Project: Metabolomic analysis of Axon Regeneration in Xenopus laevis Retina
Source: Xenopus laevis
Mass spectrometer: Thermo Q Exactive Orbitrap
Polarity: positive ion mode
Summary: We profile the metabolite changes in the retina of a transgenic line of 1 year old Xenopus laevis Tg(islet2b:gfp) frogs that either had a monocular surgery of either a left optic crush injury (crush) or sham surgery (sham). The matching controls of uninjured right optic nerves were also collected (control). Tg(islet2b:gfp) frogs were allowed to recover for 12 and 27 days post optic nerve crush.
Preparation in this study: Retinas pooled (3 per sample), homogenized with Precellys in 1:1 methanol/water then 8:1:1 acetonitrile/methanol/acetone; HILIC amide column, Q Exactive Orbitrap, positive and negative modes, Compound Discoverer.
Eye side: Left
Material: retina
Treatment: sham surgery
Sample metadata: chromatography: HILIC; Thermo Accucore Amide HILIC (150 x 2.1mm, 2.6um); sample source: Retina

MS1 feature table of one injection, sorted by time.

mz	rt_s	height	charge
87.1002	106	3.7e5	-
365.1562	106	3.5e5	1
321.1301	106	3.4e5	1
155.1442	106	3.4e5	-
273.1665	106	3.4e5	1
141.1383	106	3.3e5	1
208.1175	106	3.2e5	-
160.1329	106	3.1e5	-
212.1487	106	3.1e5	-
195.1223	106	2.8e5	-
277.1133	106	2.8e5	-
119.1179	106	2.8e5	-
277.1042	106	2.7e5	-
342.3357	106	2.6e5	1
318.2783	106	2.6e5	1
409.1823	106	2.6e5	-
326.3772	106	2.5e5	1
314.3044	106	2.5e5	1
239.1483	106	2.4e5	-
116.1070	106	2.4e5	-
337.1454	106	2.4e5	1
597.3382	106	2.3e5	-
270.2785	106	2.3e5	1
313.3203	106	2.2e5	1
144.9819	106	2.2e5	-
453.2083	106	2.1e5	-
190.0858	106	2.0e5	-
587.2732	106	2.0e5	1
312.2888	106	1.9e5	-
123.0553	106	1.9e5	-
414.3354	106	1.9e5	1
111.0918	106	1.8e5	-
296.2939	106	1.8e5	1
449.2860	106	1.8e5	-
553.3122	106	1.8e5	1
285.2893	106	1.8e5	-
132.0030	106	1.8e5	-
153.1383	106	1.7e5	-
631.2993	106	1.7e5	-
527.2732	106	1.7e5	-
421.3160	106	1.7e5	-
195.1488	106	1.7e5	-
242.2835	106	1.6e5	-
368.3512	106	1.6e5	-
348.3251	106	1.6e5	1
271.2737	106	1.6e5	1
220.0898	106	1.5e5	-
233.0780	106	1.5e5	-
460.2678	106	1.4e5	-
393.2848	106	1.4e5	-
251.1847	106	1.4e5	-
366.2911	106	1.4e5	-
150.1274	106	1.4e5	-
509.2862	106	1.4e5	-
90.9770	106	1.4e5	-
483.2470	106	1.4e5	-
301.0745	106	1.4e5	-
497.2344	106	1.3e5	-
340.3201	106	1.3e5	1
268.2110	106	1.3e5	-
675.3255	106	1.2e5	-
130.1589	106	1.2e5	-
338.2598	106	1.2e5	-
299.3050	106	1.2e5	-
188.1641	106	1.2e5	-
331.2081	106	1.2e5	-
368.4240	106	1.2e5	-
69.0453	106	1.2e5	-
127.1229	106	1.1e5	-
215.1249	106	1.1e5	-
258.2784	106	1.1e5	-
543.2471	106	1.1e5	-
483.1641	106	1.1e5	-
284.3397	108	1.3e5	-
95.0607	108	1.3e5	-
83.0608	110	1.0e6	1
79.9902	110	4.9e5	-
488.3567	110	3.8e5	-
522.3178	110	3.5e5	1
196.2055	110	2.3e5	1
240.1799	110	2.3e5	-
100.1123	110	2.1e5	-
567.3472	110	2.0e5	-
389.2561	110	1.8e5	-
102.1279	110	1.7e5	-
284.3221	110	1.6e5	-
655.3992	110	1.6e5	-
786.4744	110	1.4e5	1
81.0452	110	1.4e5	-
641.3643	110	1.4e5	-
371.0912	110	1.3e5	1
320.2939	110	1.3e5	-
308.2422	110	1.1e5	-
520.3313	111	5.1e5	1
352.1814	111	4.6e5	1
328.2320	111	3.2e5	1
444.3306	111	2.2e5	1
478.2916	111	2.1e5	-
433.2825	111	1.8e5	1
568.3406	111	1.6e5	-
372.2580	111	1.3e5	-
432.2792	118	1.3e6	-
261.1303	118	1.2e6	1
233.2007	118	1.2e6	1
353.1444	118	1.1e6	1
318.2914	118	1.1e6	1
263.0883	118	1.1e6	1
256.1748	118	1.1e6	1
282.3149	118	1.0e6	1
532.3830	118	9.8e5	1
576.4091	118	9.5e5	1
125.1073	118	9.4e5	1
476.3052	118	9.4e5	1
79.9902	118	9.2e5	-
217.1042	118	9.2e5	1
349.1824	118	8.7e5	1
610.3701	118	8.6e5	1
566.3439	118	8.4e5	1
100.1124	118	8.1e5	-
620.4351	118	8.0e5	1
118.1227	118	7.8e5	-
103.0950	118	7.8e5	-
203.1751	118	7.7e5	1
139.1227	118	7.7e5	1
95.0608	118	7.1e5	-
488.3568	118	7.0e5	1
654.3961	118	7.0e5	-
180.0587	118	6.6e5	-
346.3095	118	6.4e5	1
81.0452	118	6.1e5	-
141.1384	118	6.0e5	-
123.0791	118	5.6e5	-
522.3179	118	5.6e5	1
228.2681	118	5.6e5	1
326.3773	118	5.6e5	-
132.1018	118	5.5e5	-
69.0454	118	5.5e5	-
393.2083	118	5.3e5	1
118.0863	118	5.2e5	-
698.4222	118	5.1e5	1
664.4611	118	5.1e5	-
102.1280	118	5.0e5	-
133.0759	118	4.7e5	-
342.3358	118	4.7e5	1
273.1665	118	4.6e5	-
321.1302	118	4.6e5	1
564.3574	118	4.5e5	-
111.0918	118	4.5e5	-
328.2321	118	4.4e5	1
365.1563	118	4.4e5	-
277.1134	118	4.4e5	1
493.3122	118	4.4e5	1
155.1442	118	4.3e5	-
444.3308	118	4.2e5	1
409.1824	118	4.2e5	1
318.2784	118	4.2e5	1
212.1488	118	4.1e5	-
478.2918	118	4.0e5	1
198.0973	118	3.9e5	-
537.3385	118	3.9e5	1
160.1329	118	3.8e5	-
104.1090	118	3.7e5	-
116.1071	118	3.7e5	-
631.2995	118	3.6e5	-
314.3045	118	3.6e5	-
597.3386	118	3.5e5	1
119.1179	118	3.5e5	-
421.3162	118	3.4e5	1
587.2734	118	3.4e5	1
337.1455	118	3.3e5	-
708.4873	118	3.3e5	-
553.3124	118	3.3e5	1
527.2733	118	3.2e5	1
453.2084	118	3.2e5	-
101.1077	118	3.1e5	-
208.1175	118	3.1e5	-
437.2345	118	3.1e5	-
313.3204	118	3.1e5	1
90.9771	118	3.0e5	-
483.2472	118	3.0e5	1
348.3251	118	3.0e5	1
277.1042	118	2.9e5	-
312.2889	118	2.9e5	-
97.0764	118	2.9e5	-
641.3646	118	2.9e5	1
270.2785	118	2.8e5	-
242.2837	118	2.8e5	1
195.1223	118	2.7e5	-
742.4482	118	2.7e5	1
675.3255	118	2.7e5	1
608.3833	118	2.6e5	-
414.3355	118	2.6e5	-
182.1899	118	2.5e5	-
153.1383	118	2.5e5	-
296.2940	118	2.5e5	-
449.2861	118	2.5e5	1
368.3514	118	2.4e5	-
571.2995	118	2.4e5	1
460.2680	118	2.3e5	1
240.1799	118	2.3e5	-
195.1488	118	2.3e5	-
220.0899	118	2.2e5	-
301.0745	118	2.2e5	-
429.3718	118	2.2e5	-
366.2912	118	2.2e5	-
497.2346	118	2.2e5	-
340.3202	118	2.2e5	-
285.2894	118	2.1e5	-
127.1229	118	2.1e5	-
108.0809	118	2.1e5	-
130.1589	118	2.1e5	-
94.0655	118	2.1e5	-
543.2473	118	2.1e5	-
106.0653	118	2.1e5	-
338.2599	118	2.0e5	-
472.3622	118	2.0e5	1
509.2863	118	2.0e5	1
150.1275	118	2.0e5	-
239.1483	118	2.0e5	-
581.3644	118	1.9e5	1
258.2785	118	1.9e5	-
190.0858	118	1.9e5	-
615.3255	118	1.9e5	1
685.3907	118	1.9e5	1
371.0912	118	1.9e5	1
393.2850	118	1.8e5	-
656.3921	118	1.8e5	-
368.4240	118	1.8e5	-
144.9819	118	1.8e5	-
102.0552	118	1.8e5	-
271.2738	118	1.8e5	-
114.1278	118	1.7e5	-
719.3518	118	1.7e5	1
374.3406	118	1.7e5	-
752.5135	118	1.7e5	1
148.0965	118	1.6e5	-
299.3052	118	1.6e5	-
482.4039	118	1.6e5	-
541.2607	118	1.6e5	-
331.2081	118	1.6e5	-
129.1385	118	1.5e5	-
526.4301	118	1.5e5	-
174.1486	118	1.5e5	-
91.0545	118	1.5e5	-
233.0780	118	1.5e5	-
193.1810	118	1.5e5	-
251.1847	118	1.5e5	-
625.3908	118	1.4e5	1
387.0861	118	1.4e5	-
188.1641	118	1.4e5	-
483.1643	118	1.4e5	-
659.3515	118	1.4e5	1
430.2424	118	1.4e5	-
465.2602	118	1.4e5	-
202.1798	118	1.3e5	-
228.2318	118	1.3e5	-
82.0530	118	1.3e5	-
121.9744	118	1.3e5	-
285.3273	118	1.3e5	-
123.0553	118	1.2e5	-
570.4561	118	1.2e5	-
449.3475	118	1.2e5	-
506.3232	118	1.2e5	-
173.1071	118	1.2e5	-
405.2601	118	1.2e5	-
136.1119	118	1.2e5	-
155.1539	118	1.2e5	-
633.2962	118	1.2e5	-
669.4168	118	1.1e5	-
97.0400	118	1.1e5	-
468.3883	118	1.1e5	-
158.1537	118	1.1e5	-
438.3778	118	1.1e5	-
585.2868	118	1.1e5	-
330.3146	118	1.1e5	-
434.2656	118	1.1e5	-
95.0607	122	5.8e5	-
81.0452	122	3.5e5	-
106.0458	122	3.1e5	-
123.0790	122	2.8e5	-
121.0162	122	2.3e5	-
481.2605	122	1.9e5	-
101.1076	122	1.8e5	-
342.1008	122	1.5e5	-
81.9883	122	1.5e5	-
285.3271	122	1.4e5	-
146.0185	122	1.4e5	-
284.3237	123	1.7e5	-
100.1123	124	3.6e5	-
69.0453	124	3.2e5	-
284.3221	124	2.4e5	-
372.2580	124	2.3e5	-
665.4642	124	2.2e5	-
325.1535	124	1.9e5	-
516.3879	124	1.8e5	1
786.4743	124	1.8e5	-
416.2841	124	1.5e5	-
652.4094	124	1.5e5	-
585.2867	124	1.2e5	-
352.1812	128	9.3e5	1
324.1501	128	7.4e5	-
195.1222	128	2.0e5	-
284.3383	128	1.9e5	-
144.9818	128	1.8e5	-
271.2735	128	1.7e5	-
308.2423	128	1.6e5	-
268.2109	128	1.4e5	-
270.3146	128	1.3e5	-
215.1248	128	1.2e5	-
296.2422	128	1.2e5	-
400.3046	128	1.1e5	-
327.3805	128	1.1e5	-
79.9902	131	1.3e6	-
87.1002	131	5.5e5	-
95.0607	131	3.4e5	-
87.0920	131	3.1e5	-
103.0949	131	3.1e5	-
69.0453	131	2.4e5	-
414.3353	131	2.3e5	-
284.3393	131	2.1e5	-
81.0452	131	2.0e5	-
160.1328	131	2.0e5	-
543.2470	131	1.8e5	-
121.0162	131	1.8e5	-
338.2428	131	1.7e5	-
334.3366	131	1.7e5	-
132.0029	131	1.6e5	-
81.9882	131	1.4e5	-
258.2784	131	1.3e5	-
632.3021	131	1.1e5	-
87.7062	133	1.2e5	-
83.0608	141	1.3e6	-
113.1074	141	1.1e6	1
352.1814	141	8.9e5	1
300.3252	141	8.2e5	1
88.1125	141	7.7e5	-
324.1502	141	7.0e5	1
167.1539	141	6.7e5	1
318.2912	141	6.7e5	1
282.3147	141	4.3e5	1
326.3771	141	4.2e5	1
205.0789	141	4.1e5	-
118.1226	141	3.4e5	-
228.2680	141	3.0e5	1
203.1749	141	2.9e5	-
217.1041	141	2.7e5	1
118.0862	141	2.6e5	-
273.1664	141	2.5e5	1
240.1798	141	2.4e5	-
132.1017	141	2.4e5	-
318.2782	141	2.3e5	1
208.1174	141	2.3e5	-
314.3043	141	2.0e5	1
368.4239	141	2.0e5	1
313.3203	141	1.9e5	1
212.1487	141	1.9e5	-
95.0607	141	1.9e5	-
81.0452	141	1.9e5	-
478.2916	141	1.8e5	-
342.3356	141	1.7e5	-
130.1588	141	1.6e5	-
453.2082	141	1.6e5	-
336.2362	141	1.5e5	-
374.3405	141	1.5e5	-
366.2910	141	1.5e5	-
285.2892	141	1.5e5	-
160.1328	141	1.5e5	-
631.2991	141	1.4e5	-
308.2422	141	1.4e5	-
116.1070	141	1.3e5	-
119.1179	141	1.3e5	-
338.2598	141	1.3e5	-
641.3642	141	1.3e5	1
195.1222	141	1.3e5	-
69.0453	141	1.3e5	-
277.1041	141	1.3e5	-
299.3049	141	1.3e5	-
597.3381	141	1.3e5	-
553.3120	141	1.3e5	1
285.3271	141	1.2e5	1
180.0585	141	1.2e5	-
251.1845	141	1.2e5	-
368.3511	141	1.2e5	-
296.2938	141	1.2e5	-
296.2424	141	1.1e5	-
347.3127	141	1.1e5	-
208.1174	147	5.9e5	-
69.0453	147	5.0e5	-
240.1798	147	4.6e5	-
198.0972	147	4.1e5	-
130.1588	147	4.0e5	-
195.1222	147	3.8e5	-
190.0857	147	3.7e5	-
337.2454	147	3.0e5	-
215.1249	147	2.8e5	-
233.0780	147	2.8e5	-
251.1846	147	2.8e5	-
195.1487	147	2.8e5	-
313.1975	147	2.6e5	-
372.2579	147	2.5e5	-
